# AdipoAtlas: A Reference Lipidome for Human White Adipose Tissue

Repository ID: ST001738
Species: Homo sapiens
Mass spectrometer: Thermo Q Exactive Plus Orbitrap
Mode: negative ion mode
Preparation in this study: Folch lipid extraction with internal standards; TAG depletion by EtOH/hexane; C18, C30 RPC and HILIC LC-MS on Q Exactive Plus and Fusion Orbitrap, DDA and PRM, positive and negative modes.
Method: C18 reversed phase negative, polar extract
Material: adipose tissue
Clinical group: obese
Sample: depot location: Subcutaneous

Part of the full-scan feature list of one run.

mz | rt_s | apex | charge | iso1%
178.978 | 1024 | 2.4e5 | - | -
734.534 | 1026 | 2.3e5 | 1 | 41
933.579 | 1026 | 1.8e5 | - | -
737.582 | 1026 | 4.1e4 | - | -
797.565 | 1026 | 4.0e4 | 1 | 50
100.905 | 1026 | 1.5e5 | - | -
864.586 | 1028 | 4.2e4 | - | -
865.591 | 1029 | 6.6e5 | 1 | 45
796.598 | 1029 | 4.8e5 | - | -
760.549 | 1029 | 3.6e5 | 1 | 48
566.515 | 1029 | 3.5e5 | 1 | 39
790.560 | 1029 | 3.1e5 | 1 | 43
764.544 | 1029 | 2.6e5 | 1 | 47
813.574 | 1029 | 1.1e5 | 1 | 17
934.582 | 1029 | 9.1e4 | - | -
627.464 | 1029 | 5.5e4 | 1 | 47
836.581 | 1029 | 9.8e5 | 1 | 51
878.553 | 1029 | 4.0e5 | 1 | 53
854.592 | 1029 | 2.3e5 | 1 | 46
927.562 | 1029 | 4.9e4 | 1 | 54
178.978 | 1030 | 2.1e5 | - | -
100.905 | 1030 | 1.5e5 | - | -
134.866 | 1033 | 6.7e5 | - | -
226.966 | 1033 | 8.0e4 | - | -
592.531 | 1034 | 7.4e4 | 1 | 45
905.572 | 1034 | 5.4e4 | - | -
178.978 | 1037 | 2.5e5 | 1 | 4
226.966 | 1037 | 1.5e5 | - | -
946.540 | 1037 | 1.4e5 | 1 | 50
840.575 | 1037 | 7.1e4 | 1 | 73
788.544 | 1037 | 5.9e4 | 1 | 49
800.536 | 1037 | 5.5e4 | - | -
653.480 | 1037 | 4.8e4 | 1 | 44
1014.527 | 1037 | 4.3e4 | 1 | 52
904.568 | 1038 | 1.0e5 | - | -
764.523 | 1038 | 9.5e4 | 1 | 49
710.555 | 1038 | 5.0e4 | 1 | 31
709.552 | 1040 | 1.1e5 | - | -
784.550 | 1040 | 9.5e4 | 1 | 55
134.865 | 1040 | 8.1e5 | - | -
100.905 | 1040 | 1.4e5 | - | -
839.564 | 1040 | 9.5e4 | - | -
736.550 | 1040 | 4.5e4 | 1 | 61
838.561 | 1042 | 1.8e5 | - | -
672.497 | 1042 | 8.5e4 | 1 | 48
816.555 | 1042 | 4.2e4 | 1 | 47
858.487 | 1042 | 1.4e5 | - | -
792.507 | 1042 | 5.5e4 | - | -
160.976 | 1044 | 5.5e4 | - | -
134.865 | 1045 | 8.2e5 | - | -
838.597 | 1045 | 6.6e5 | 1 | 56
790.500 | 1045 | 4.9e5 | 1 | 45
816.516 | 1045 | 1.9e5 | 1 | 45
226.966 | 1045 | 1.4e5 | - | -
859.491 | 1045 | 6.8e4 | 1 | 29
926.475 | 1045 | 5.6e4 | - | -
614.536 | 1045 | 5.4e4 | - | -
763.569 | 1045 | 4.4e4 | - | -
907.586 | 1045 | 4.4e4 | - | -
690.508 | 1046 | 6.7e4 | - | -
884.503 | 1046 | 5.7e4 | 1 | 51
840.603 | 1047 | 9.4e4 | - | -
775.549 | 1047 | 5.8e4 | - | -
762.566 | 1048 | 1.0e5 | - | -
774.544 | 1048 | 7.9e4 | - | -
651.501 | 1049 | 4.9e4 | - | -
788.571 | 1049 | 3.0e5 | - | -
906.584 | 1049 | 7.6e4 | - | -
226.966 | 1050 | 1.6e5 | 1 | 7
160.976 | 1050 | 7.2e4 | - | -
854.553 | 1051 | 3.5e5 | 1 | 49
880.568 | 1051 | 1.8e5 | - | -
536.503 | 1051 | 7.2e4 | - | -
789.573 | 1051 | 6.0e4 | - | -
626.536 | 1051 | 5.0e4 | - | -
609.510 | 1051 | 3.7e4 | - | -
572.481 | 1051 | 5.4e5 | 1 | 38
816.577 | 1051 | 1.6e5 | - | -
922.540 | 1051 | 1.4e5 | 1 | 56
599.500 | 1051 | 1.3e5 | 1 | 39
650.497 | 1051 | 1.2e5 | - | -
129.976 | 1051 | 6.7e4 | - | -
178.978 | 1052 | 2.3e5 | - | -
146.961 | 1052 | 1.2e5 | - | -
102.902 | 1052 | 7.6e4 | - | -
158.978 | 1053 | 4.7e5 | - | -
115.921 | 1053 | 1.9e5 | - | -
608.506 | 1053 | 9.2e4 | - | -
948.555 | 1053 | 7.2e4 | 1 | 56
814.560 | 1053 | 6.8e4 | 1 | 40
990.527 | 1053 | 6.4e4 | 1 | 55
226.966 | 1053 | 2.0e5 | - | -
881.572 | 1053 | 8.7e4 | - | -
817.579 | 1053 | 7.7e4 | - | -
575.482 | 1053 | 6.5e4 | - | -
263.877 | 1053 | 5.2e4 | - | -
822.565 | 1053 | 4.9e4 | 1 | 46
160.976 | 1054 | 6.9e4 | - | -
378.918 | 1055 | 2.0e5 | - | -
134.865 | 1056 | 9.3e5 | - | -
440.889 | 1056 | 4.0e4 | - | -
164.927 | 1057 | 7.2e4 | - | -
304.914 | 1057 | 6.0e4 | - | -
248.960 | 1057 | 5.5e5 | - | -
102.957 | 1057 | 1.1e5 | - | -
294.953 | 1057 | 1.0e5 | - | -
104.954 | 1057 | 4.3e4 | - | -
778.539 | 1057 | 4.0e4 | - | -
698.513 | 1058 | 7.6e5 | 1 | 41
316.948 | 1058 | 3.9e5 | 1 | 6
724.529 | 1058 | 2.3e5 | 1 | 49
158.975 | 1058 | 2.2e5 | - | -
446.906 | 1058 | 1.2e5 | - | -
766.500 | 1058 | 1.1e5 | 1 | 40
452.923 | 1058 | 9.9e4 | - | -
825.584 | 1058 | 7.0e4 | 1 | 24
514.893 | 1058 | 6.8e4 | - | -
186.929 | 1058 | 6.7e4 | - | -
155.874 | 1058 | 6.6e4 | - | -
254.917 | 1058 | 6.3e4 | - | -
520.910 | 1058 | 5.0e4 | - | -
794.562 | 1058 | 4.8e4 | - | -
612.546 | 1058 | 4.8e4 | - | -
598.497 | 1058 | 4.6e4 | - | -
834.488 | 1058 | 4.4e4 | 1 | 46
922.577 | 1058 | 4.3e4 | 1 | 44
727.501 | 1058 | 3.9e4 | - | -
792.517 | 1058 | 3.8e4 | 1 | 48
134.865 | 1058 | 9.1e5 | - | -
242.943 | 1058 | 4.4e5 | - | -
180.973 | 1058 | 2.5e5 | - | -
310.931 | 1058 | 2.4e5 | - | -
384.935 | 1058 | 1.8e5 | 1 | 8
638.517 | 1058 | 9.9e4 | 1 | 44
362.941 | 1058 | 8.7e4 | - | -
306.919 | 1059 | 6.4e4 | - | -
726.498 | 1059 | 7.1e4 | - | -
238.932 | 1059 | 5.8e4 | - | -
134.865 | 1060 | 8.7e5 | - | -
882.584 | 1060 | 5.0e4 | 1 | 56
592.511 | 1060 | 4.6e4 | 1 | 38
608.526 | 1061 | 4.6e5 | 1 | 41
629.511 | 1061 | 2.5e5 | 1 | 38
100.905 | 1061 | 1.8e5 | - | -
239.059 | 1061 | 8.9e4 | - | -
946.578 | 1061 | 4.7e4 | 1 | 77
860.542 | 1061 | 4.0e4 | 1 | 45
792.555 | 1061 | 3.6e5 | 1 | 50
878.591 | 1061 | 3.2e5 | 1 | 51
814.597 | 1061 | 3.2e5 | 1 | 56
824.581 | 1061 | 1.1e5 | - | -
656.547 | 1061 | 9.7e4 | 1 | 38
680.508 | 1062 | 4.1e5 | 1 | 40
856.568 | 1062 | 7.7e4 | 1 | 43
817.586 | 1062 | 6.4e4 | - | -
766.538 | 1062 | 5.6e4 | 1 | 62
911.571 | 1062 | 5.0e4 | 1 | 65
158.975 | 1063 | 1.1e5 | - | -
610.533 | 1063 | 4.8e4 | - | -
178.978 | 1064 | 1.9e5 | - | -
788.581 | 1064 | 6.1e5 | 1 | 48
715.573 | 1064 | 7.5e4 | - | -
146.961 | 1065 | 9.4e4 | - | -
100.904 | 1065 | 1.3e5 | - | -
843.584 | 1066 | 1.8e5 | 1 | 56
827.628 | 1066 | 6.1e4 | - | -
736.528 | 1067 | 1.3e5 | 1 | 47
790.539 | 1067 | 7.2e4 | - | -
1002.521 | 1067 | 4.2e4 | - | -
800.581 | 1069 | 4.2e4 | - | -
872.563 | 1070 | 1.1e6 | 1 | 47
846.547 | 1070 | 2.8e5 | 1 | 49
772.549 | 1070 | 8.9e4 | - | -
914.534 | 1070 | 6.1e4 | - | -
748.549 | 1070 | 4.7e4 | 1 | 54
768.532 | 1070 | 3.8e4 | - | -
935.537 | 1070 | 3.8e4 | - | -
100.905 | 1070 | 1.5e5 | - | -
795.550 | 1070 | 6.4e4 | - | -
744.554 | 1071 | 7.9e4 | 1 | 57
781.569 | 1071 | 8.2e4 | 1 | 21
581.526 | 1071 | 4.8e4 | 1 | 50
791.543 | 1071 | 4.5e4 | - | -
718.538 | 1071 | 4.5e4 | - | -
804.536 | 1073 | 6.5e4 | - | -
100.905 | 1074 | 1.5e5 | - | -
934.534 | 1074 | 7.5e4 | - | -
823.569 | 1076 | 1.2e5 | - | -
146.961 | 1076 | 9.2e4 | - | -
801.613 | 1077 | 4.8e5 | 1 | 47
584.526 | 1077 | 2.8e5 | 1 | 33
724.529 | 1077 | 2.5e5 | 1 | 51
822.565 | 1077 | 2.3e5 | - | -
940.550 | 1077 | 2.1e5 | - | -
794.547 | 1077 | 1.1e5 | - | -
804.616 | 1077 | 6.4e4 | 1 | 51
768.554 | 1077 | 5.9e4 | 1 | 55
226.966 | 1077 | 5.5e4 | - | -
840.613 | 1077 | 4.7e4 | - | -
775.550 | 1078 | 1.1e5 | - | -
853.644 | 1078 | 6.6e4 | 1 | 57
941.554 | 1079 | 1.1e5 | - | -
803.619 | 1079 | 5.9e4 | - | -
776.554 | 1081 | 4.6e4 | - | -
134.865 | 1081 | 6.2e5 | - | -
716.523 | 1081 | 5.0e5 | - | -
922.579 | 1081 | 2.9e5 | 1 | 53
742.539 | 1081 | 2.5e5 | 1 | 48
881.610 | 1081 | 7.1e4 | - | -
1008.538 | 1081 | 5.5e4 | - | -
869.600 | 1081 | 5.2e4 | 1 | 44
772.594 | 1081 | 4.6e4 | 1 | 44
717.527 | 1083 | 2.0e5 | 1 | 27
814.597 | 1084 | 9.5e4 | - | -
784.511 | 1084 | 4.6e4 | 1 | 53
134.865 | 1085 | 6.8e5 | - | -
880.607 | 1085 | 1.1e5 | - | -
990.566 | 1085 | 7.5e4 | 1 | 48
226.966 | 1085 | 1.2e5 | - | -
736.529 | 1085 | 1.2e5 | 1 | 47
633.557 | 1086 | 1.4e5 | 1 | 44
857.610 | 1087 | 5.7e4 | 1 | 36
115.921 | 1088 | 1.2e5 | - | -
226.966 | 1089 | 1.5e5 | - | -
628.552 | 1089 | 1.1e5 | 1 | 44
798.565 | 1089 | 4.5e4 | 1 | 56
766.539 | 1089 | 1.3e6 | 1 | 47
834.526 | 1089 | 1.5e5 | 1 | 54
902.514 | 1090 | 4.3e4 | - | -
115.021 | 1091 | 9.2e4 | - | -
132.868 | 1091 | 1.2e6 | - | -
596.526 | 1092 | 8.4e4 | - | -
821.566 | 1092 | 5.5e4 | - | -
793.579 | 1092 | 5.1e4 | - | -
888.551 | 1094 | 5.6e4 | - | -
178.978 | 1095 | 2.4e5 | - | -
832.598 | 1095 | 8.1e5 | 1 | 19
966.566 | 1095 | 3.1e5 | 1 | 53
597.529 | 1095 | 4.0e4 | - | -
134.865 | 1096 | 7.2e5 | - | -
960.549 | 1096 | 6.0e4 | 1 | 56
770.569 | 1096 | 3.8e4 | - | -
898.579 | 1097 | 8.8e5 | 1 | 48
792.576 | 1097 | 1.2e5 | - | -
820.563 | 1097 | 9.7e4 | - | -
1028.537 | 1097 | 4.8e4 | 1 | 55
776.561 | 1097 | 4.8e4 | - | -
1035.557 | 1098 | 6.1e4 | 1 | 33
811.530 | 1099 | 4.0e4 | 1 | 33
742.539 | 1100 | 5.3e5 | 1 | 46
750.544 | 1100 | 3.5e5 | 1 | 51
777.613 | 1100 | 1.3e5 | - | -
1034.553 | 1100 | 1.2e5 | - | -
810.527 | 1100 | 9.6e4 | - | -
1102.540 | 1100 | 5.7e4 | 1 | 50
818.532 | 1100 | 5.4e4 | 1 | 51
160.976 | 1102 | 9.2e4 | - | -
158.978 | 1103 | 6.8e5 | - | -
158.975 | 1103 | 3.5e5 | - | -
774.544 | 1104 | 2.3e5 | 1 | 48
629.480 | 1104 | 1.1e5 | - | -
654.500 | 1104 | 7.3e4 | - | -
778.616 | 1104 | 5.9e4 | - | -
568.531 | 1104 | 1.8e5 | 1 | 37
656.499 | 1104 | 9.7e4 | 1 | 22
160.976 | 1105 | 1.0e5 | - | -
655.496 | 1107 | 2.3e5 | - | -
620.562 | 1107 | 4.2e4 | 1 | 47
816.576 | 1109 | 6.9e4 | - | -
239.060 | 1110 | 9.1e4 | - | -
594.547 | 1111 | 6.8e5 | 1 | 41
790.616 | 1111 | 6.7e4 | - | -
584.518 | 1111 | 5.8e4 | 1 | 41
313.078 | 1111 | 5.5e4 | - | -
880.607 | 1111 | 3.8e4 | 1 | 45
841.644 | 1111 | 3.8e4 | - | -
857.611 | 1113 | 3.1e5 | - | -
830.553 | 1113 | 1.4e5 | - | -
789.611 | 1113 | 1.3e5 | - | -
924.595 | 1113 | 1.2e5 | - | -
857.572 | 1113 | 1.1e5 | - | -
160.976 | 1113 | 1.0e5 | - | -
925.560 | 1113 | 5.2e4 | - | -
992.543 | 1113 | 3.9e4 | 1 | 72
856.607 | 1115 | 6.2e5 | - | -
763.569 | 1115 | 3.8e5 | 1 | 24
856.569 | 1115 | 2.2e5 | - | -
924.557 | 1115 | 9.5e4 | - | -
992.582 | 1115 | 4.3e4 | 1 | 52
906.584 | 1116 | 8.8e4 | - | -
160.976 | 1116 | 8.1e4 | - | -
762.565 | 1116 | 8.7e5 | - | -
838.597 | 1116 | 5.6e5 | 1 | 54
858.614 | 1116 | 9.4e4 | - | -
831.557 | 1116 | 8.2e4 | - | -
819.595 | 1116 | 7.6e4 | - | -
898.541 | 1116 | 7.4e4 | - | -
925.599 | 1116 | 6.1e4 | 1 | 28
1261.815 | 1116 | 5.8e4 | - | -
974.571 | 1116 | 4.1e4 | 1 | 54
864.612 | 1117 | 3.9e4 | - | -
907.587 | 1118 | 5.9e4 | - | -
818.592 | 1119 | 1.6e5 | - | -
768.555 | 1119 | 1.1e5 | 1 | 48
707.527 | 1119 | 9.8e4 | 1 | 47
674.513 | 1119 | 3.8e4 | 1 | 49
700.529 | 1119 | 9.3e5 | 1 | 43
836.503 | 1119 | 6.8e4 | 1 | 42
680.515 | 1119 | 6.1e4 | - | -
159.975 | 1120 | 5.1e4 | - | -
681.511 | 1120 | 2.1e5 | 1 | 40
768.516 | 1120 | 1.5e5 | 1 | 43
753.553 | 1121 | 4.4e4 | - | -
134.865 | 1122 | 1.1e6 | - | -
751.548 | 1123 | 1.1e6 | 1 | 24
815.628 | 1123 | 4.7e4 | - | -
955.510 | 1123 | 3.9e4 | - | -
818.532 | 1125 | 3.7e5 | 1 | 47
886.519 | 1125 | 1.4e5 | 1 | 51
776.560 | 1126 | 1.8e5 | 1 | 48
816.612 | 1126 | 1.4e5 | 1 | 41
1235.799 | 1126 | 8.0e4 | 1 | 76
954.506 | 1126 | 7.5e4 | - | -
820.539 | 1126 | 5.5e4 | - | -
160.976 | 1129 | 1.1e5 | - | -
790.597 | 1130 | 4.7e5 | 1 | 51
858.584 | 1130 | 9.4e4 | 1 | 57
368.889 | 1130 | 6.0e4 | - | -
764.582 | 1131 | 2.7e5 | 1 | 44
600.513 | 1131 | 1.4e5 | - | -
602.510 | 1131 | 4.7e4 | 1 | 47
926.572 | 1131 | 4.7e4 | 1 | 49
390.892 | 1132 | 4.5e4 | - | -
610.541 | 1132 | 8.1e5 | 1 | 42
882.584 | 1132 | 8.2e4 | 1 | 51
662.573 | 1132 | 8.0e4 | - | -
322.904 | 1132 | 6.8e4 | - | -
308.916 | 1132 | 5.7e4 | - | -
160.976 | 1133 | 1.1e5 | - | -
104.954 | 1133 | 7.2e4 | - | -
300.902 | 1133 | 5.0e4 | - | -
191.946 | 1133 | 3.8e4 | - | -
582.881 | 1134 | 8.8e4 | - | -
950.571 | 1134 | 4.0e4 | - | -
306.919 | 1135 | 1.6e5 | - | -
601.516 | 1135 | 5.6e4 | - | -
510.881 | 1135 | 4.5e4 | - | -
908.600 | 1135 | 3.8e4 | 1 | 49
726.544 | 1136 | 4.3e5 | 1 | 49
814.597 | 1136 | 3.9e5 | 1 | 53
446.906 | 1136 | 2.2e5 | 1 | 10
588.898 | 1136 | 8.3e4 | 1 | 14
882.622 | 1136 | 7.1e4 | - | -
770.571 | 1136 | 5.2e4 | - | -
832.569 | 1136 | 4.6e4 | - | -
332.922 | 1136 | 3.8e4 | - | -
840.613 | 1136 | 1.6e5 | 1 | 53
508.876 | 1136 | 5.1e4 | - | -
232.915 | 1136 | 5.0e4 | - | -
504.864 | 1136 | 4.0e4 | - | -
514.893 | 1137 | 1.6e5 | - | -
238.932 | 1137 | 1.5e5 | - | -
627.532 | 1137 | 6.6e4 | - | -
384.935 | 1137 | 4.1e5 | 1 | 8
378.918 | 1137 | 4.0e5 | - | -
452.923 | 1137 | 2.9e5 | - | -
688.588 | 1137 | 1.7e5 | 1 | 45
794.532 | 1137 | 7.9e4 | 1 | 52
442.894 | 1137 | 7.2e4 | - | -
430.928 | 1137 | 5.6e4 | - | -
650.868 | 1137 | 4.2e4 | - | -
436.877 | 1137 | 4.0e4 | - | -
862.519 | 1137 | 3.9e4 | 1 | 51
883.627 | 1137 | 3.8e4 | - | -
520.910 | 1138 | 1.7e5 | - | -
794.570 | 1138 | 6.2e4 | - | -
440.889 | 1138 | 6.0e4 | - | -
240.929 | 1138 | 4.9e4 | - | -
374.906 | 1138 | 7.6e4 | - | -
317.951 | 1138 | 5.0e4 | - | -
636.557 | 1140 | 6.2e5 | 1 | 38
626.528 | 1140 | 8.6e4 | - | -
800.581 | 1141 | 5.0e4 | 1 | 41
1127.608 | 1141 | 4.1e4 | - | -
991.634 | 1142 | 1.3e5 | - | -
1059.622 | 1142 | 6.1e4 | 1 | 70
640.552 | 1142 | 4.5e4 | 1 | 46
923.647 | 1144 | 3.4e5 | 1 | 52
992.638 | 1144 | 7.2e4 | 1 | 34
845.631 | 1144 | 3.8e4 | 1 | 52
966.695 | 1146 | 4.8e4 | 1 | 56
722.513 | 1147 | 2.0e5 | 1 | 41
940.680 | 1147 | 1.2e5 | 1 | 63
748.528 | 1147 | 6.9e4 | 1 | 45
858.623 | 1147 | 8.7e4 | - | -
859.626 | 1149 | 5.3e4 | 1 | 33
871.616 | 1150 | 2.8e5 | - | -
1007.589 | 1150 | 4.9e4 | - | -
852.657 | 1151 | 3.9e4 | 1 | 61
872.619 | 1151 | 1.5e5 | 1 | 29
